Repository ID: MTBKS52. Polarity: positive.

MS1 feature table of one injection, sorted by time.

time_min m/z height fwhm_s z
17.09 625.619 5.8e1 5 -
17.09 657.581 5.6e1 5 -
17.09 587.513 4.8e1 7 -
17.09 613.522 3.7e1 12 -
17.09 533.471 3.6e1 5 -
17.09 529.433 2.4e1 4 -
17.09 651.833 1.9e1 7 -
17.10 595.581 7.9e1 10 -
17.10 690.662 7.7e1 9 -
17.10 629.549 6.3e1 17 -
17.10 393.293 5.2e1 13 -
17.10 539.523 5.1e1 13 -
17.10 671.606 4.4e1 8 -
17.10 703.661 4.3e1 4 -
17.11 617.560 7.8e1 9 -
17.11 661.611 7.0e1 5 -
17.11 589.528 6.8e1 8 -
17.11 512.507 6.5e1 8 -
17.11 603.542 6.4e1 12 -
17.11 498.888 5.7e1 14 -
17.11 496.469 5.1e1 3 -
17.11 532.472 5.1e1 4 -
17.11 525.506 3.9e1 6 -
17.11 742.683 3.3e1 5 -
17.11 484.477 3.0e1 3 -
17.11 870.765 2.9e1 4 -
17.11 447.892 2.5e1 5 -
17.12 666.673 7.6e1 6 -
17.12 522.482 7.5e1 3 -
17.12 663.637 6.3e1 13 -
17.12 687.636 4.4e1 5 -
17.12 675.624 8.2e1 7 -
17.12 605.551 7.1e1 5 -
17.12 734.748 5.2e1 4 -
17.12 583.583 4.8e1 5 -
17.12 561.495 4.8e1 7 -
17.12 569.571 4.4e1 10 -
17.12 494.461 4.4e1 4 -
17.12 535.480 4.4e1 5 -
17.12 555.543 4.3e1 4 -
17.12 129.984 3.4e1 58 -
17.12 559.481 3.4e1 5 -
17.12 639.546 3.2e1 4 -
17.12 738.671 2.9e1 7 -
17.12 741.848 2.5e1 5 -
17.12 619.409 2.3e1 4 -
17.12 450.384 2.1e1 3 -
17.12 466.423 1.8e1 3 -
17.13 621.591 8.2e1 10 -
17.13 526.516 7.5e1 8 -
17.13 628.551 7.3e1 8 -
17.13 585.500 4.9e1 7 -
17.13 730.695 4.8e1 5 -
17.13 506.462 3.8e1 4 -
17.13 341.259 2.6e1 6 -
17.13 531.358 2.5e1 4 -
17.14 362.921 7.5e1 9 -
17.14 647.604 7.5e1 14 -
17.14 655.582 5.0e1 6 -
17.14 545.457 3.8e1 9 -
17.14 541.542 3.5e1 6 -
17.14 605.884 3.1e1 3 -
17.14 485.350 2.2e1 4 -
17.14 186.141 2.0e1 4 -
17.15 619.579 7.7e1 3 -
17.15 600.528 6.4e1 15 -
17.15 563.513 6.0e1 8 -
17.15 551.520 5.9e1 11 -
17.15 547.465 4.8e1 8 -
17.15 696.624 4.2e1 8 -
17.15 401.929 3.4e1 9 -
17.15 653.669 3.1e1 4 -
17.15 103.954 2.6e1 26 -
17.15 470.465 1.9e1 9 -
17.16 704.671 7.9e1 10 -
17.16 706.687 5.9e1 12 -
17.16 684.618 5.5e1 6 -
17.16 641.548 4.2e1 3 -
17.16 511.491 3.3e1 6 -
17.16 454.427 2.2e1 5 -
17.16 809.818 1.9e1 5 -
17.17 524.504 7.7e1 14 -
17.17 686.631 6.6e1 9 -
17.17 572.502 5.8e1 9 -
17.17 570.575 5.7e1 10 -
17.17 730.683 4.6e1 6 -
17.17 556.561 4.5e1 5 -
17.17 469.913 4.5e1 9 -
17.17 543.443 2.5e1 5 -
17.17 838.804 3.8e1 8 -
17.17 492.433 3.7e1 13 -
17.17 478.431 2.4e1 7 -
17.17 481.439 1.7e1 5 -
17.18 631.570 6.8e1 8 -
17.18 496.469 4.7e1 5 -
17.18 732.717 4.7e1 8 -
17.18 728.682 3.8e1 3 -
17.18 544.472 3.8e1 5 -
17.18 905.720 3.5e1 10 -
17.18 699.624 3.5e1 5 -
